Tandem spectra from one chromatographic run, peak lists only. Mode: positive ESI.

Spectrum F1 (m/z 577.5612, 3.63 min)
strong (>30%): 221.138 249.148 263.911 309.116 313.092 349.171 406.115 505.240 571.122 571.332

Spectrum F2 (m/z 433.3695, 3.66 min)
strong (>30%): 107.045 131.044 307.168 308.169 349.179 361.179
medium (5-30%): 158.055 174.071 197.084 415.261

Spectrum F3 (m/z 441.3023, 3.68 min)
strong (>30%): 144.077 159.079 166.090 224.077 291.069 377.165 403.081 429.103 436.001 439.225

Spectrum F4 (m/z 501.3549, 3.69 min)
strong (>30%): 441.149
medium (5-30%): 200.079 211.840 435.166 441.072 441.206 442.150 456.236 459.169 488.290

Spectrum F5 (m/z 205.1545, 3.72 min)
strong (>30%): 148.132 149.095 155.052 162.988 164.075 177.066 178.120 182.057 196.130
medium (5-30%): 176.143

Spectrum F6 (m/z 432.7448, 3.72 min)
strong (>30%): 107.045 155.103 167.068 177.112 190.121 199.120 221.132 269.216 314.054 395.123

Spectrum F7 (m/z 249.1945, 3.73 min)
strong (>30%): 93.868 113.955 135.037 160.894 184.012 187.053 188.151 204.146 218.883 247.069

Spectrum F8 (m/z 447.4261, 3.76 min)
strong (>30%): 124.077 155.095 177.110 199.131 221.131 243.145 265.165 273.132 315.208 445.295

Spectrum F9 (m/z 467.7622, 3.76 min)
strong (>30%): 199.127 243.146 287.150 287.698 309.196 449.242 461.973 462.264 462.946 465.237

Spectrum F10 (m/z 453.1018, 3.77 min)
strong (>30%): 135.074 158.137 221.081 266.137 280.158 387.131 433.247 436.273 451.197 451.266

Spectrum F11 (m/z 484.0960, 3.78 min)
strong (>30%): 177.105 298.167 476.935 482.278
medium (5-30%): 221.137 430.243 477.578 478.822 481.274 482.529

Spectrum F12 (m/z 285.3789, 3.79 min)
strong (>30%): 117.093 173.017 184.793 185.150 201.186 211.093 265.258 269.007 275.109 276.086

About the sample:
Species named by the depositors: Homo sapiens
Mass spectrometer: maXis
Title: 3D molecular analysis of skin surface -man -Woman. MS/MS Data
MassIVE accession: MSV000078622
